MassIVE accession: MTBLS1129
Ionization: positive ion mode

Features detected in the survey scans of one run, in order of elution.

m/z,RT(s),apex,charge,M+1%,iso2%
346.046,23,4.9e3,-,-,-
158.028,24,3.0e4,-,-,-
277.103,24,2.7e4,1,10,-
327.071,24,2.6e4,1,12,-
194.050,24,2.6e4,-,-,-
150.077,24,1.9e4,-,-,-
146.027,24,1.9e4,-,-,-
186.112,24,1.5e4,-,-,-
112.050,24,1.3e4,-,-,-
219.135,24,1.2e4,-,-,-
218.061,24,1.1e4,-,-,-
187.109,24,1.1e4,-,-,-
189.125,24,1.0e4,-,-,-
173.092,24,8.7e3,-,-,-
139.086,24,8.5e3,-,-,-
136.061,24,6.5e3,-,-,-
167.116,24,6.2e3,-,-,-
341.050,24,6.2e3,-,-,-
288.204,24,5.8e3,-,-,-
238.039,24,5.6e3,-,-,-
315.061,24,5.3e3,-,-,-
334.126,24,5.2e3,-,-,-
172.133,24,5.2e3,-,-,-
324.058,24,5.2e3,-,-,-
234.908,24,6.2e3,-,-,-
275.939,25,6.3e3,-,-,-
176.122,25,1.8e4,-,-,-
175.255,25,1.1e4,-,-,-
313.054,25,5.1e3,-,-,-
316.998,25,8.5e3,-,-,-
270.955,26,1.0e4,-,-,-
161.980,26,9.6e3,1,14,36
147.113,26,9.3e3,-,-,-
204.996,26,7.1e3,-,-,-
265.026,26,9.2e3,-,-,-
248.958,26,6.9e3,-,-,-
193.931,27,8.6e3,-,-,-
136.932,27,2.8e4,-,-,-
196.989,27,9.7e3,-,-,-
248.962,27,6.6e3,-,-,-
195.969,28,1.9e4,-,-,-
270.955,28,1.4e4,-,-,-
218.983,28,1.2e4,-,-,-
172.977,29,5.9e3,-,-,-
128.019,30,8.7e3,-,-,-
141.958,30,1.8e4,-,-,-
128.951,30,1.3e4,-,-,-
97.991,31,2.9e4,-,-,-
141.001,31,1.9e4,-,-,-
202.040,32,1.7e4,-,-,-
160.134,32,2.0e4,1,7,-
196.989,32,4.0e4,-,-,-
248.958,32,1.7e4,-,-,-
390.987,32,1.3e4,-,-,-
269.072,32,1.1e4,-,-,-
296.065,32,8.9e3,-,-,-
280.092,32,8.6e3,-,-,-
181.009,32,7.8e3,-,-,-
376.936,32,5.2e3,-,-,-
267.059,33,3.3e4,-,-,-
327.067,33,3.0e4,1,11,-
371.113,33,2.2e4,-,-,-
192.009,33,2.2e4,-,-,-
112.051,33,2.1e4,-,-,-
186.113,33,2.0e4,-,-,-
210.020,33,1.7e4,-,-,-
189.125,33,1.7e4,-,-,-
331.044,33,1.5e4,-,-,-
150.983,33,1.2e4,-,-,-
431.042,33,1.0e4,-,-,-
96.008,33,9.6e3,-,-,-
392.129,33,8.2e3,-,-,-
368.991,33,7.6e3,-,-,-
283.034,33,7.0e3,-,-,-
209.055,33,6.8e3,-,-,-
287.021,33,6.4e3,-,-,-
415.050,33,5.9e3,-,-,-
211.106,33,5.4e3,-,-,-
319.009,33,2.4e4,-,-,-
258.110,33,1.7e4,-,-,-
262.130,33,1.4e4,-,-,-
324.060,33,1.1e4,-,-,-
415.044,33,5.8e3,-,-,-
261.057,33,5.0e3,-,-,-
201.008,33,3.7e4,-,-,-
110.012,33,3.4e4,-,-,-
237.027,33,3.2e4,-,-,-
226.961,33,2.8e4,-,-,-
309.049,33,1.8e4,-,-,-
375.010,33,8.2e3,1,15,-
220.020,33,6.9e3,-,-,-
304.958,33,6.8e3,1,26,-
152.003,34,2.8e4,1,6,-
110.976,34,2.6e4,-,-,-
113.964,34,2.6e4,1,6,5
170.014,34,2.1e4,-,-,-
128.987,34,1.9e4,-,-,-
136.026,34,1.9e4,-,-,-
188.024,34,1.7e4,-,-,-
297.015,34,1.7e4,-,-,-
252.988,34,1.1e4,-,-,-
173.013,34,8.5e3,-,-,-
154.036,34,6.4e3,-,-,-
315.024,34,6.1e3,-,-,-
316.992,34,5.8e3,-,-,-
260.047,34,5.0e3,-,-,-
343.020,34,4.9e3,-,-,-
346.997,34,1.3e4,-,-,-
285.981,34,9.6e3,-,-,-
279.092,34,5.7e3,-,-,-
337.055,34,1.6e4,-,-,-
96.045,34,8.2e3,-,-,-
249.046,34,5.9e3,-,-,-
422.013,34,5.1e3,-,-,-
313.051,35,1.4e4,1,8,-
87.027,35,8.3e3,-,-,-
325.043,35,5.0e3,-,-,-
324.044,35,4.4e4,-,-,-
460.080,35,5.3e3,-,-,-
265.023,35,3.8e4,-,-,-
401.060,35,1.1e4,-,-,-
317.539,35,6.0e3,-,-,-
357.036,36,4.1e4,-,-,-
409.001,36,3.9e4,1,11,4
311.030,36,3.7e4,1,12,-
272.970,36,3.6e4,-,-,-
193.003,36,3.0e4,-,-,-
374.026,36,2.9e4,-,-,-
205.021,36,2.5e4,1,24,16
237.989,36,1.8e4,-,-,-
156.020,36,1.5e4,2,14,-
295.061,36,1.4e4,-,-,-
120.020,36,1.2e4,-,-,-
138.671,36,1.1e4,-,-,-
341.059,36,8.3e3,1,31,20
300.009,36,8.3e3,-,-,-
160.030,36,8.0e3,-,-,-
292.001,36,8.0e3,2,22,-
288.029,36,7.5e3,-,-,-
94.041,36,6.6e3,-,-,-
327.002,36,5.8e3,-,-,-
393.023,36,5.5e3,1,27,-
88.001,36,5.4e3,-,-,-
117.520,36,8.8e3,-,-,-
108.514,36,7.9e3,-,-,-
239.009,36,5.6e3,-,-,-
216.020,36,5.2e3,-,-,-
166.073,37,2.0e4,-,-,-
226.964,37,8.3e3,-,-,-
258.946,38,5.9e3,-,-,-
110.009,38,1.7e4,-,-,-
236.073,39,1.2e4,-,-,-
281.020,40,8.7e3,-,-,-
470.995,40,6.1e3,-,-,-
288.962,40,2.0e4,-,-,-
255.003,40,1.1e4,-,-,-
116.512,40,6.4e3,-,-,-
172.016,41,2.6e4,2,15,-
153.330,41,2.2e4,-,-,-
232.016,41,1.6e4,-,-,-
181.022,41,1.4e4,2,17,-
361.031,41,1.4e4,1,15,-
269.529,41,1.0e4,-,-,-
472.061,41,9.5e3,-,-,-
125.518,41,9.0e3,-,-,-
358.991,41,8.3e3,1,17,-
327.042,41,8.2e3,1,19,-
338.044,41,8.0e3,-,-,-
418.001,41,7.7e3,-,-,-
389.026,41,7.7e3,1,24,-
455.951,41,6.9e3,-,-,-
293.017,41,6.5e3,-,-,-
533.006,41,6.4e3,1,27,-
296.032,41,6.1e3,-,-,-
306.972,41,5.3e3,-,-,-
248.033,41,4.9e3,2,30,-
320.030,41,3.3e4,-,-,-
510.009,41,1.6e4,1,17,-
250.025,41,1.6e4,1,10,-
366.035,41,1.3e4,1,21,-
255.006,41,1.0e4,-,-,-
278.020,41,8.9e3,-,-,-
273.041,41,8.8e3,-,-,-
135.031,41,7.5e3,-,-,-
297.038,41,6.9e3,-,-,-
449.072,41,6.8e3,1,34,-
262.044,41,6.7e3,-,-,-
252.968,41,5.7e3,-,-,-
532.999,41,5.5e3,1,31,-
494.035,41,5.3e3,-,-,-
440.991,41,5.3e3,1,15,-
229.976,41,5.2e3,-,-,-
253.985,41,5.1e3,-,-,-
130.050,41,4.2e4,-,-,-
167.998,41,6.3e3,-,-,-
84.045,41,6.2e3,-,-,-
227.035,41,5.3e3,-,-,-
209.024,41,5.1e3,-,-,-
241.156,42,6.9e3,-,-,-
154.991,44,6.1e3,-,-,-
281.086,44,6.1e3,-,-,-
236.073,45,1.5e4,-,-,-
128.951,45,1.6e4,-,-,-
206.049,47,2.5e4,1,7,-
298.043,47,6.2e3,-,-,-
118.124,47,5.0e3,-,-,-
210.020,48,8.1e3,-,-,-
218.151,48,5.5e3,-,-,-
205.120,48,5.3e3,-,-,-
180.542,48,5.2e3,-,-,-
113.036,48,4.7e4,-,-,-
171.536,48,2.6e4,2,14,-
264.051,48,1.8e4,2,22,-
346.018,48,1.2e4,-,-,-
192.009,48,1.1e4,-,-,-
380.996,48,1.1e4,1,14,-
347.038,48,9.1e3,-,-,-
313.051,49,1.8e4,1,21,-
196.987,49,8.0e3,1,14,-
364.064,49,5.6e3,-,-,-
152.058,49,3.4e4,-,-,-
162.530,49,1.9e4,2,13,-
203.150,49,5.6e3,-,-,-
203.008,50,1.2e4,-,-,-
405.059,50,9.0e3,2,30,-
269.160,50,5.9e3,-,-,-
283.024,51,1.6e4,-,-,-
280.092,51,1.0e4,-,-,-
562.063,51,9.2e3,1,30,14
261.057,51,7.8e3,-,-,-
573.097,51,7.5e3,1,30,-
448.118,51,7.4e3,1,31,20
527.091,51,7.1e3,1,19,-
464.095,51,4.0e4,1,18,3
268.060,51,2.0e4,-,-,-
708.162,51,7.5e3,1,29,-
645.166,51,7.4e3,-,-,-
746.108,51,6.5e3,1,28,-
483.071,51,5.6e3,2,52,-
683.114,51,9.1e3,1,29,-
109.066,51,7.4e3,-,-,-
510.101,51,5.6e3,-,-,-
226.046,51,5.1e3,-,-,-
401.102,51,3.3e4,1,16,-
204.064,51,3.2e4,-,-,-
118.066,51,2.6e4,-,-,-
121.066,51,2.2e4,1,7,-
103.055,51,8.5e3,-,-,-
250.057,51,7.8e3,-,-,-
117.058,51,7.3e3,-,-,-
499.068,51,6.0e3,1,21,-
77.040,51,6.0e3,-,-,-
317.998,52,1.4e4,-,-,-
220.029,52,7.2e3,-,-,-
620.119,52,5.4e3,1,24,-
248.149,52,1.5e4,1,11,-
349.985,52,5.1e3,-,-,-
327.031,53,6.5e3,-,-,-
170.013,53,5.8e3,-,-,-
351.121,54,9.2e3,1,16,-
432.235,55,1.4e4,1,19,-
347.149,55,1.2e4,1,21,-
319.152,55,9.8e3,1,14,-
399.111,55,7.7e3,1,13,-
200.077,55,6.1e3,1,21,-
233.043,55,6.1e3,-,-,-
301.143,55,1.4e4,-,-,-
470.183,55,5.4e3,1,25,-
364.140,55,4.9e3,-,-,-
279.092,57,6.9e3,-,-,-
236.070,57,1.5e4,-,-,-
218.151,57,4.9e3,-,-,-
176.038,58,2.7e4,1,8,-
275.090,59,6.6e3,-,-,-
233.046,59,1.0e4,-,-,-
268.020,59,8.5e3,-,-,-
385.096,59,6.5e3,-,-,-
454.216,59,1.5e4,1,27,6
364.139,59,1.4e4,1,13,-
416.259,59,1.3e4,1,30,21
462.199,59,9.7e3,1,31,-
331.171,59,9.0e3,1,31,18
385.666,59,7.6e3,-,-,-
301.646,59,7.4e3,-,-,-
623.258,59,7.4e3,1,31,13
360.179,59,6.5e3,1,21,-
421.093,59,6.1e3,-,-,-
323.125,59,5.8e3,-,-,-
232.029,59,5.8e3,-,-,-
320.118,59,5.5e3,2,34,-
470.685,59,5.2e3,-,-,-
303.175,59,5.0e3,1,24,-
347.149,60,4.6e4,1,16,3
319.155,60,3.8e4,-,-,-
470.184,60,3.7e4,1,16,-
399.111,60,2.7e4,1,12,5
317.115,60,8.2e3,1,13,-
516.191,60,6.6e3,1,25,-
462.694,60,5.6e3,1,23,-
403.103,60,4.9e3,-,-,-
234.065,60,1.4e4,1,11,-
200.077,60,1.2e4,1,21,-
488.194,60,8.9e3,1,21,-
568.151,60,5.8e3,-,-,-
286.030,60,5.0e3,-,-,-
302.151,60,7.3e3,-,-,-
300.006,61,8.0e3,-,-,-
241.982,61,3.6e4,-,-,-
316.055,61,3.1e4,-,-,-
88.953,61,2.7e4,-,-,-
77.039,61,1.7e4,-,-,-
198.941,61,1.6e4,-,-,-
252.040,61,9.1e3,-,-,-
267.056,64,5.1e3,-,-,-
127.051,65,1.3e4,-,-,-
211.004,65,4.9e3,-,-,-
189.008,66,9.2e3,-,-,-
141.001,69,7.8e3,-,-,-
265.086,69,5.5e3,-,-,-
158.961,69,6.8e3,-,-,-
311.125,70,5.3e3,1,21,-
280.092,71,1.9e4,1,13,-
257.979,71,5.1e3,-,-,-
255.942,72,6.4e3,-,-,-
273.955,74,1.3e4,-,-,-
195.964,74,5.8e3,-,-,-
257.975,74,5.3e3,-,-,-
136.062,75,2.1e4,-,-,-
290.086,75,1.2e4,1,10,-
298.044,75,7.9e3,1,18,-
348.068,77,8.9e3,1,12,-
261.143,77,7.0e3,-,-,-
218.145,77,1.6e4,-,-,-
257.979,78,5.5e3,-,-,-
255.945,81,7.4e3,-,-,-
279.096,81,6.1e3,-,-,-
141.960,82,2.7e4,-,-,-
130.967,82,1.3e4,-,-,-
257.979,82,5.2e3,-,-,-
158.961,83,6.6e3,-,-,-
236.070,83,2.5e4,-,-,-
110.009,83,2.6e4,-,-,-
185.114,84,5.2e3,-,-,-
186.051,85,5.1e3,-,-,-
257.975,86,5.3e3,-,-,-
284.099,88,1.7e4,1,12,-
135.030,88,5.1e3,-,-,-
306.081,88,3.0e4,-,-,-
153.059,88,6.0e3,-,-,-
574.159,88,1.1e4,1,19,-
322.054,88,9.0e3,-,-,-
353.040,89,2.0e4,-,-,-
371.051,89,7.3e3,-,-,-
220.999,89,1.5e4,-,-,-
159.028,89,1.3e4,-,-,-
119.035,89,6.1e3,-,-,-
88.953,91,2.3e4,-,-,-
141.001,91,2.1e4,-,-,-
77.038,91,1.7e4,-,-,-
285.103,91,1.5e4,-,-,-
88.023,91,1.3e4,-,-,-
188.920,91,1.2e4,-,-,-
318.879,91,1.1e4,-,-,-
231.908,91,9.2e3,-,-,-
100.111,91,9.1e3,-,-,-
220.875,91,8.6e3,-,-,-
151.035,91,7.7e3,-,-,-
375.190,91,7.4e3,-,-,-
280.095,91,6.0e3,-,-,-
101.950,91,4.9e3,-,-,-
185.023,92,5.1e3,-,-,-
298.042,92,8.2e3,-,-,-
272.933,96,5.1e3,-,-,-
257.979,98,5.7e3,-,-,-
173.078,100,2.4e4,-,-,-
159.969,101,1.0e4,-,-,-
290.086,102,6.8e3,-,-,-
220.026,102,6.8e3,-,-,-
290.945,102,8.1e3,-,-,-
306.060,102,4.9e3,-,-,-
203.034,103,9.1e3,-,-,-
158.961,103,6.6e3,-,-,-
79.019,103,7.4e3,-,-,-
220.023,103,6.4e3,-,-,-
160.987,103,1.4e4,-,-,-
273.955,103,1.2e4,-,-,-
215.093,103,7.3e3,-,-,-
118.123,103,8.8e3,1,11,-
128.019,104,2.1e4,-,-,-
187.056,104,5.8e3,-,-,-
293.071,106,5.2e3,-,-,-
291.050,106,2.1e4,1,13,-
137.047,106,4.4e4,-,-,-
275.077,106,3.6e4,-,-,-
159.028,106,1.1e4,-,-,-
134.118,107,1.2e4,1,7,-
123.054,107,1.1e4,-,-,-
328.149,108,5.0e3,-,-,-
290.944,109,6.6e3,-,-,-
410.166,109,8.9e3,1,23,-
